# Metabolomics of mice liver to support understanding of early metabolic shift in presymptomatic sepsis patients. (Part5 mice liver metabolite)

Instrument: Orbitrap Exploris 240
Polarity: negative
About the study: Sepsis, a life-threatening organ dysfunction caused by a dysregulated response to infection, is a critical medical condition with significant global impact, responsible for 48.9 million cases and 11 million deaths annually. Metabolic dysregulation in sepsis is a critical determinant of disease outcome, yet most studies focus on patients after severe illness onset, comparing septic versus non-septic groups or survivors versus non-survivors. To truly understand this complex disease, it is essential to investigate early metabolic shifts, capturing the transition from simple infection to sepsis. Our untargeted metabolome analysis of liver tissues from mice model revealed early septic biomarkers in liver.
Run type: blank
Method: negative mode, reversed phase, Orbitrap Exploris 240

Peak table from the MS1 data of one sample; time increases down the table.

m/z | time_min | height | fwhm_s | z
388.890 | 7.56 | 2.5e4 | 28 | -
475.780 | 7.56 | 2.3e4 | 21 | -
539.825 | 7.56 | 2.3e4 | 13 | -
417.213 | 7.57 | 6.1e4 | 4 | -
345.155 | 7.59 | 9.1e4 | 3 | -
152.035 | 7.59 | 8.0e4 | 3 | -
287.150 | 7.59 | 5.2e4 | 3 | -
536.084 | 7.59 | 4.5e4 | 3 | -
179.903 | 7.59 | 2.5e4 | 9 | -
142.929 | 7.61 | 4.3e4 | 9 | -
114.949 | 7.61 | 2.8e4 | 10 | -
321.872 | 7.62 | 3.3e4 | 57 | -
591.762 | 7.62 | 2.6e4 | 32 | -
790.695 | 7.62 | 2.5e4 | 17 | -
221.082 | 7.63 | 6.8e4 | 3 | -
522.776 | 7.63 | 2.9e4 | 5 | -
399.977 | 7.64 | 7.4e4 | 11 | -
530.792 | 7.64 | 3.7e4 | 51 | -
616.768 | 7.64 | 3.3e4 | 11 | -
239.129 | 7.64 | 3.0e4 | 9 | -
403.953 | 7.65 | 8.1e4 | 11 | -
398.887 | 7.65 | 3.5e4 | 36 | -
452.849 | 7.65 | 2.7e4 | 25 | -
223.951 | 7.65 | 2.7e4 | 9 | -
102.934 | 7.66 | 6.0e4 | 15 | -
325.148 | 7.66 | 2.5e4 | 7 | -
413.191 | 7.67 | 7.9e4 | 3 | -
442.167 | 7.67 | 3.6e4 | 18 | -
241.145 | 7.67 | 3.1e4 | 10 | -
330.827 | 7.67 | 2.7e4 | 16 | -
278.890 | 7.67 | 2.3e4 | 10 | -
329.086 | 7.69 | 9.4e4 | 3 | -
198.932 | 7.69 | 4.8e4 | 79 | -
515.823 | 7.69 | 3.0e4 | 9 | -
573.789 | 7.70 | 2.9e4 | 9 | -
451.808 | 7.70 | 2.8e4 | 7 | -
480.811 | 7.70 | 2.3e4 | 17 | -
586.817 | 7.71 | 3.3e4 | 56 | -
324.908 | 7.71 | 2.9e4 | 13 | -
557.813 | 7.71 | 2.6e4 | 12 | -
377.070 | 7.72 | 6.9e4 | 3 | -
173.118 | 7.72 | 6.6e4 | 3 | -
186.934 | 7.72 | 3.9e4 | 24 | -
690.749 | 7.72 | 3.3e4 | 25 | -
130.984 | 7.72 | 3.3e4 | 18 | -
270.971 | 7.72 | 2.4e4 | 15 | -
298.047 | 7.73 | 1.0e5 | 3 | -
404.946 | 7.73 | 9.8e4 | 4 | -
411.980 | 7.73 | 8.8e4 | 4 | -
426.952 | 7.73 | 8.7e4 | 3 | -
429.051 | 7.73 | 8.7e4 | 3 | -
299.044 | 7.73 | 6.9e4 | 5 | -
127.942 | 7.73 | 4.1e4 | 27 | -
223.028 | 7.73 | 3.6e4 | 5 | -
457.983 | 7.73 | 3.0e4 | 5 | -
738.767 | 7.73 | 2.8e4 | 22 | -
624.755 | 7.73 | 2.8e4 | 26 | -
114.949 | 7.73 | 2.4e4 | 5 | -
223.902 | 7.74 | 8.3e4 | 18 | -
414.851 | 7.74 | 3.5e4 | 22 | -
464.880 | 7.74 | 3.3e4 | 36 | -
368.977 | 7.74 | 3.3e4 | 3 | -
305.860 | 7.74 | 3.1e4 | 27 | -
380.922 | 7.74 | 2.8e4 | 16 | -
89.941 | 7.74 | 2.5e4 | 7 | -
416.207 | 7.75 | 8.8e4 | 3 | -
348.220 | 7.75 | 5.7e4 | 3 | -
426.829 | 7.75 | 3.7e4 | 28 | -
460.214 | 7.75 | 3.2e4 | 3 | -
517.779 | 7.75 | 3.1e4 | 32 | -
604.792 | 7.75 | 2.6e4 | 22 | -
305.870 | 7.75 | 2.6e4 | 24 | -
679.705 | 7.75 | 2.2e4 | 11 | -
327.163 | 7.76 | 3.5e4 | 5 | -
385.163 | 7.76 | 3.2e4 | 3 | -
159.947 | 7.76 | 3.2e4 | 8 | -
602.765 | 7.76 | 2.4e4 | 19 | -
248.922 | 7.76 | 2.4e4 | 6 | -
452.923 | 7.77 | 4.9e4 | 30 | -
327.906 | 7.77 | 3.9e4 | 46 | -
488.779 | 7.77 | 2.5e4 | 23 | -
269.877 | 7.77 | 2.5e4 | 4 | -
253.144 | 7.78 | 6.2e4 | 3 | -
451.949 | 7.78 | 3.1e4 | 3 | -
211.134 | 7.78 | 2.8e4 | 3 | -
793.691 | 7.78 | 2.8e4 | 18 | -
193.087 | 7.79 | 7.0e4 | 2 | -
362.941 | 7.79 | 5.6e4 | 84 | -
541.824 | 7.79 | 3.8e4 | 24 | -
321.872 | 7.79 | 3.3e4 | 5 | -
678.796 | 7.81 | 3.8e4 | 43 | -
204.897 | 7.81 | 3.0e4 | 8 | -
221.940 | 7.81 | 2.3e4 | 8 | -
620.763 | 7.82 | 1.0e5 | 62 | -
321.982 | 7.82 | 8.0e4 | 3 | -
384.861 | 7.82 | 8.0e4 | 70 | -
173.118 | 7.82 | 4.7e4 | 3 | -
520.911 | 7.82 | 3.2e4 | 42 | -
666.841 | 7.82 | 2.7e4 | 34 | -
189.940 | 7.82 | 2.5e4 | 31 | -
386.931 | 7.83 | 8.5e4 | 3 | -
417.961 | 7.83 | 7.5e4 | 3 | -
530.866 | 7.83 | 6.7e4 | 49 | -
594.218 | 7.83 | 6.5e4 | 3 | -
209.919 | 7.83 | 4.9e4 | 7 | -
223.028 | 7.83 | 4.9e4 | 3 | -
464.803 | 7.83 | 4.2e4 | 74 | -
672.779 | 7.83 | 3.6e4 | 8 | -
131.944 | 7.83 | 3.5e4 | 33 | -
616.769 | 7.83 | 3.4e4 | 7 | -
202.929 | 7.83 | 2.3e4 | 7 | -
119.033 | 7.83 | 2.3e4 | 3 | -
474.781 | 7.84 | 4.0e4 | 81 | -
172.894 | 7.84 | 3.8e4 | 49 | -
141.936 | 7.84 | 3.2e4 | 24 | -
396.890 | 7.85 | 1.0e5 | 64 | -
447.135 | 7.85 | 4.6e4 | 3 | -
158.939 | 7.85 | 3.6e4 | 26 | -
355.158 | 7.85 | 3.5e4 | 3 | -
778.710 | 7.85 | 2.8e4 | 7 | -
162.934 | 7.85 | 2.5e4 | 8 | -
259.872 | 7.85 | 2.4e4 | 6 | -
233.861 | 7.86 | 9.3e4 | 57 | -
145.924 | 7.86 | 8.1e4 | 7 | -
328.904 | 7.86 | 7.6e4 | 79 | -
315.229 | 7.86 | 5.9e4 | 3 | -
744.784 | 7.86 | 4.0e4 | 34 | -
390.871 | 7.86 | 3.8e4 | 9 | -
223.951 | 7.86 | 3.6e4 | 10 | -
385.163 | 7.86 | 3.0e4 | 4 | -
173.876 | 7.86 | 2.4e4 | 6 | -
160.893 | 7.86 | 2.4e4 | 7 | -
219.951 | 7.87 | 7.3e4 | 23 | -
342.854 | 7.87 | 3.8e4 | 70 | -
673.742 | 7.87 | 2.6e4 | 4 | -
630.764 | 7.87 | 2.3e4 | 9 | -
471.837 | 7.88 | 6.4e4 | 70 | -
218.952 | 7.88 | 2.5e4 | 7 | -
462.805 | 7.89 | 8.5e4 | 83 | -
315.182 | 7.89 | 7.8e4 | 3 | -
346.863 | 7.89 | 3.8e4 | 61 | -
256.921 | 7.89 | 3.1e4 | 8 | -
84.991 | 7.90 | 4.3e4 | 78 | -
341.179 | 7.90 | 4.2e4 | 4 | -
669.749 | 7.90 | 3.7e4 | 23 | -
121.923 | 7.90 | 3.6e4 | 24 | -
756.740 | 7.90 | 3.5e4 | 30 | -
394.817 | 7.90 | 3.4e4 | 8 | -
86.947 | 7.90 | 2.9e4 | 22 | -
256.867 | 7.92 | 3.6e4 | 16 | -
539.825 | 7.92 | 3.1e4 | 32 | -
147.942 | 7.92 | 2.7e4 | 14 | -
321.872 | 7.92 | 2.7e4 | 11 | -
221.940 | 7.92 | 2.6e4 | 5 | -
204.897 | 7.92 | 2.6e4 | 19 | -
250.884 | 7.93 | 3.7e4 | 19 | -
187.842 | 7.93 | 2.9e4 | 5 | -
451.808 | 7.93 | 2.9e4 | 11 | -
159.009 | 7.93 | 2.5e4 | 18 | -
184.890 | 7.93 | 2.4e4 | 8 | -
209.929 | 7.93 | 2.3e4 | 9 | -
316.875 | 7.94 | 8.1e4 | 115 | -
610.810 | 7.94 | 4.7e4 | 39 | -
294.880 | 7.94 | 3.6e4 | 20 | -
598.780 | 7.94 | 3.5e4 | 40 | -
355.849 | 7.94 | 2.7e4 | 7 | -
340.203 | 7.94 | 2.5e4 | 12 | -
148.939 | 7.94 | 2.5e4 | 4 | -
219.951 | 7.95 | 8.2e4 | 17 | -
766.695 | 7.95 | 2.9e4 | 8 | -
158.012 | 7.95 | 2.8e4 | 5 | -
233.890 | 7.95 | 2.8e4 | 6 | -
488.808 | 7.95 | 2.6e4 | 19 | -
793.692 | 7.95 | 2.5e4 | 7 | -
136.906 | 7.95 | 2.4e4 | 15 | -
388.890 | 7.95 | 2.4e4 | 15 | -
402.851 | 7.95 | 2.3e4 | 5 | -
542.822 | 7.96 | 8.7e4 | 84 | -
182.902 | 7.96 | 3.2e4 | 8 | -
679.705 | 7.96 | 2.5e4 | 8 | -
348.839 | 7.96 | 2.5e4 | 5 | -
239.067 | 7.97 | 9.9e4 | 4 | -
180.067 | 7.97 | 7.3e4 | 3 | -
420.038 | 7.97 | 4.9e4 | 3 | -
181.907 | 7.97 | 3.7e4 | 9 | -
517.779 | 7.97 | 3.6e4 | 15 | -
224.909 | 7.97 | 3.4e4 | 18 | -
306.908 | 7.97 | 3.3e4 | 22 | -
673.742 | 7.97 | 2.5e4 | 7 | -
203.074 | 7.97 | 2.3e4 | 3 | -
126.874 | 7.98 | 3.6e4 | 11 | -
475.995 | 7.98 | 3.1e4 | 4 | -
100.953 | 7.98 | 3.1e4 | 26 | -
126.905 | 7.98 | 2.9e4 | 7 | -
418.846 | 7.98 | 2.8e4 | 7 | -
611.717 | 7.98 | 2.5e4 | 7 | -
228.897 | 7.98 | 2.2e4 | 5 | -
435.206 | 7.99 | 8.5e4 | 3 | -
688.752 | 7.99 | 6.2e4 | 40 | -
136.984 | 7.99 | 3.5e4 | 27 | -
608.736 | 7.99 | 2.5e4 | 6 | -
463.890 | 8.00 | 3.7e4 | 20 | -
330.827 | 8.00 | 3.0e4 | 9 | -
128.871 | 8.00 | 2.6e4 | 5 | -
241.914 | 8.01 | 8.1e4 | 9 | -
102.934 | 8.01 | 7.8e4 | 26 | -
193.857 | 8.01 | 6.7e4 | 61 | -
465.965 | 8.01 | 4.9e4 | 5 | -
397.138 | 8.01 | 4.1e4 | 20 | -
297.925 | 8.01 | 3.4e4 | 26 | -
309.173 | 8.01 | 3.1e4 | 18 | -
188.888 | 8.01 | 2.9e4 | 5 | -
143.914 | 8.01 | 2.9e4 | 13 | -
285.853 | 8.01 | 2.8e4 | 10 | -
259.872 | 8.01 | 2.8e4 | 5 | -
335.881 | 8.01 | 2.2e4 | 6 | -
378.918 | 8.03 | 1.1e5 | 69 | -
463.967 | 8.03 | 6.1e4 | 7 | -
384.935 | 8.03 | 5.9e4 | 86 | -
437.221 | 8.03 | 3.9e4 | 5 | -
557.813 | 8.03 | 3.4e4 | 22 | -
672.781 | 8.03 | 3.1e4 | 5 | -
194.082 | 8.04 | 8.1e4 | 3 | -
619.767 | 8.04 | 4.8e4 | 67 | -
624.755 | 8.04 | 4.8e4 | 45 | -
191.932 | 8.04 | 4.3e4 | 26 | -
238.858 | 8.04 | 3.6e4 | 55 | -
147.939 | 8.04 | 3.4e4 | 24 | -
157.863 | 8.04 | 2.7e4 | 8 | -
592.836 | 8.05 | 7.1e4 | 67 | -
235.858 | 8.05 | 6.2e4 | 64 | -
480.811 | 8.05 | 3.3e4 | 30 | -
324.908 | 8.05 | 3.1e4 | 21 | -
271.893 | 8.06 | 5.7e4 | 71 | -
414.851 | 8.06 | 3.7e4 | 8 | -
573.789 | 8.06 | 3.0e4 | 14 | -
186.114 | 8.06 | 2.8e4 | 11 | -
134.988 | 8.07 | 3.1e4 | 6 | -
218.952 | 8.07 | 2.9e4 | 5 | -
256.921 | 8.07 | 2.8e4 | 5 | -
676.797 | 8.08 | 6.5e4 | 86 | -
190.888 | 8.08 | 4.5e4 | 26 | -
486.786 | 8.08 | 4.4e4 | 75 | -
179.903 | 8.08 | 3.5e4 | 30 | -
302.874 | 8.08 | 3.3e4 | 24 | -
616.768 | 8.08 | 3.2e4 | 9 | -
146.884 | 8.08 | 3.0e4 | 8 | -
314.848 | 8.08 | 2.4e4 | 5 | -
666.841 | 8.08 | 2.3e4 | 3 | -
601.323 | 8.09 | 1.0e5 | 3 | -
487.994 | 8.09 | 4.5e4 | 3 | -
362.049 | 8.10 | 1.0e5 | 3 | -
369.986 | 8.10 | 6.7e4 | 3 | -
284.878 | 8.10 | 3.2e4 | 42 | -
119.033 | 8.10 | 2.9e4 | 26 | -
131.944 | 8.10 | 2.9e4 | 8 | -
292.883 | 8.10 | 2.8e4 | 5 | -
288.937 | 8.10 | 2.8e4 | 22 | -
117.000 | 8.10 | 2.7e4 | 11 | -
290.890 | 8.10 | 2.4e4 | 9 | -
394.085 | 8.11 | 7.4e4 | 3 | -
184.890 | 8.11 | 3.0e4 | 7 | -
386.859 | 8.11 | 2.7e4 | 8 | -
686.752 | 8.12 | 7.5e4 | 76 | -
343.893 | 8.12 | 3.5e4 | 34 | -
182.902 | 8.12 | 3.2e4 | 12 | -
188.888 | 8.12 | 3.1e4 | 14 | -
186.853 | 8.12 | 3.0e4 | 7 | -
248.922 | 8.12 | 2.7e4 | 14 | -
624.804 | 8.12 | 2.4e4 | 6 | -
175.962 | 8.13 | 5.4e4 | 41 | -
738.767 | 8.13 | 4.1e4 | 26 | -
624.707 | 8.13 | 4.1e4 | 48 | -
541.824 | 8.13 | 3.1e4 | 9 | -
404.954 | 8.13 | 3.1e4 | 24 | -
478.777 | 8.15 | 4.8e4 | 127 | -
515.823 | 8.15 | 3.1e4 | 19 | -
654.806 | 8.15 | 3.1e4 | 9 | -
488.779 | 8.15 | 3.0e4 | 16 | -
451.808 | 8.15 | 2.9e4 | 11 | -
355.849 | 8.15 | 2.9e4 | 16 | -
174.961 | 8.15 | 2.5e4 | 7 | -
670.780 | 8.16 | 6.4e4 | 57 | -
216.870 | 8.16 | 3.7e4 | 53 | -
178.904 | 8.16 | 3.4e4 | 17 | -
203.074 | 8.16 | 3.2e4 | 5 | -
462.878 | 8.17 | 1.0e5 | 87 | -
474.192 | 8.17 | 3.5e4 | 53 | -
669.750 | 8.17 | 3.4e4 | 20 | -
228.897 | 8.17 | 3.2e4 | 23 | -
617.767 | 8.17 | 2.8e4 | 44 | -
191.946 | 8.17 | 2.7e4 | 11 | -
149.004 | 8.17 | 2.3e4 | 11 | -
327.906 | 8.18 | 3.5e4 | 11 | -
308.864 | 8.18 | 3.5e4 | 12 | -
511.818 | 8.18 | 3.4e4 | 4 | -
756.741 | 8.18 | 3.1e4 | 24 | -
89.005 | 8.18 | 2.8e4 | 11 | -
200.859 | 8.19 | 9.2e4 | 7 | -
176.909 | 8.19 | 8.9e4 | 56 | -
183.856 | 8.19 | 8.9e4 | 3 | -
121.905 | 8.19 | 7.4e4 | 18 | -
237.873 | 8.19 | 6.0e4 | 53 | -
174.926 | 8.19 | 5.8e4 | 22 | -
312.837 | 8.19 | 5.2e4 | 5 | -
436.132 | 8.19 | 4.7e4 | 49 | -
163.978 | 8.19 | 4.3e4 | 67 | -
165.894 | 8.19 | 3.8e4 | 16 | -
385.163 | 8.19 | 3.7e4 | 18 | -
181.907 | 8.19 | 3.6e4 | 41 | -
201.867 | 8.19 | 3.5e4 | 7 | -
251.915 | 8.19 | 2.9e4 | 20 | -
792.690 | 8.20 | 1.1e5 | 40 | -
302.912 | 8.20 | 6.7e4 | 57 | -
106.944 | 8.20 | 5.3e4 | 37 | -
295.137 | 8.20 | 4.5e4 | 7 | -
747.692 | 8.20 | 4.3e4 | 45 | -
432.182 | 8.20 | 3.3e4 | 4 | -
591.761 | 8.20 | 3.0e4 | 20 | -
186.114 | 8.20 | 3.0e4 | 5 | -
673.743 | 8.20 | 2.9e4 | 20 | -
176.949 | 8.20 | 2.6e4 | 18 | -
407.879 | 8.20 | 2.6e4 | 12 | -
242.082 | 8.21 | 4.7e4 | 3 | -
147.947 | 8.21 | 4.7e4 | 19 | -
330.899 | 8.21 | 3.8e4 | 22 | -
538.801 | 8.21 | 2.6e4 | 11 | -
437.222 | 8.21 | 2.5e4 | 7 | -
219.951 | 8.22 | 9.1e4 | 11 | -
508.874 | 8.22 | 4.6e4 | 66 | -
212.921 | 8.22 | 4.1e4 | 43 | -
146.884 | 8.23 | 4.3e4 | 4 | -
292.883 | 8.23 | 3.6e4 | 14 | -
89.941 | 8.23 | 3.4e4 | 10 | -
582.881 | 8.23 | 2.9e4 | 5 | -
860.677 | 8.23 | 2.9e4 | 12 | -
306.925 | 8.23 | 2.6e4 | 7 | -
505.801 | 8.24 | 5.5e4 | 53 | -
224.909 | 8.24 | 4.0e4 | 34 | -
75.009 | 8.24 | 3.7e4 | 11 | -
744.784 | 8.24 | 3.5e4 | 16 | -
350.858 | 8.24 | 2.6e4 | 11 | -
589.762 | 8.26 | 7.1e4 | 76 | -
556.816 | 8.26 | 5.4e4 | 49 | -
266.896 | 8.26 | 3.9e4 | 26 | -
105.017 | 8.26 | 3.4e4 | 6 | -
223.951 | 8.26 | 2.7e4 | 12 | -
483.792 | 8.26 | 2.4e4 | 11 | -
283.856 | 8.27 | 6.3e4 | 36 | -
556.764 | 8.27 | 5.7e4 | 31 | -
276.896 | 8.27 | 4.1e4 | 8 | -
294.880 | 8.27 | 4.0e4 | 38 | -
357.922 | 8.27 | 3.9e4 | 40 | -
690.750 | 8.27 | 3.7e4 | 24 | -
418.846 | 8.27 | 3.2e4 | 13 | -
283.137 | 8.27 | 3.1e4 | 4 | -
482.811 | 8.27 | 2.7e4 | 6 | -
248.922 | 8.27 | 2.4e4 | 4 | -
437.943 | 8.28 | 7.6e4 | 3 | -
444.022 | 8.28 | 6.4e4 | 3 | -
353.849 | 8.28 | 5.4e4 | 42 | -
576.862 | 8.28 | 4.3e4 | 59 | -
557.812 | 8.28 | 3.7e4 | 11 | -
214.926 | 8.28 | 3.7e4 | 20 | -
190.923 | 8.28 | 2.8e4 | 9 | -
668.236 | 8.28 | 2.7e4 | 3 | -
579.810 | 8.28 | 2.3e4 | 7 | -
778.710 | 8.29 | 3.3e4 | 9 | -
520.911 | 8.29 | 3.1e4 | 19 | -
667.705 | 8.29 | 3.1e4 | 5 | -
162.934 | 8.29 | 3.0e4 | 7 | -
500.784 | 8.29 | 2.8e4 | 6 | -
306.908 | 8.29 | 2.5e4 | 5 | -
233.890 | 8.29 | 2.3e4 | 6 | -
375.843 | 8.30 | 6.9e4 | 72 | -
285.853 | 8.30 | 4.5e4 | 38 | -
271.874 | 8.30 | 4.3e4 | 57 | -
511.818 | 8.30 | 4.0e4 | 6 | -
518.831 | 8.30 | 3.6e4 | 9 | -
227.901 | 8.30 | 3.6e4 | 83 | -
244.884 | 8.30 | 2.9e4 | 7 | -
306.859 | 8.30 | 2.8e4 | 9 | -
126.905 | 8.30 | 2.7e4 | 6 | -
131.944 | 8.30 | 2.7e4 | 5 | -
184.890 | 8.30 | 2.6e4 | 12 | -
236.920 | 8.30 | 2.5e4 | 18 | -
441.836 | 8.30 | 2.5e4 | 9 | -
339.859 | 8.30 | 2.5e4 | 11 | -
178.904 | 8.31 | 3.3e4 | 7 | -
84.991 | 8.31 | 3.2e4 | 7 | -
159.009 | 8.31 | 3.1e4 | 9 | -
215.861 | 8.31 | 2.5e4 | 22 | -
622.761 | 8.32 | 5.0e4 | 52 | -
130.984 | 8.32 | 3.2e4 | 20 | -
766.695 | 8.32 | 2.7e4 | 4 | -
122.894 | 8.33 | 9.2e4 | 49 | -
439.889 | 8.33 | 7.2e4 | 80 | -
295.882 | 8.33 | 5.9e4 | 36 | -
657.749 | 8.33 | 5.5e4 | 33 | -
162.893 | 8.33 | 5.3e4 | 56 | -
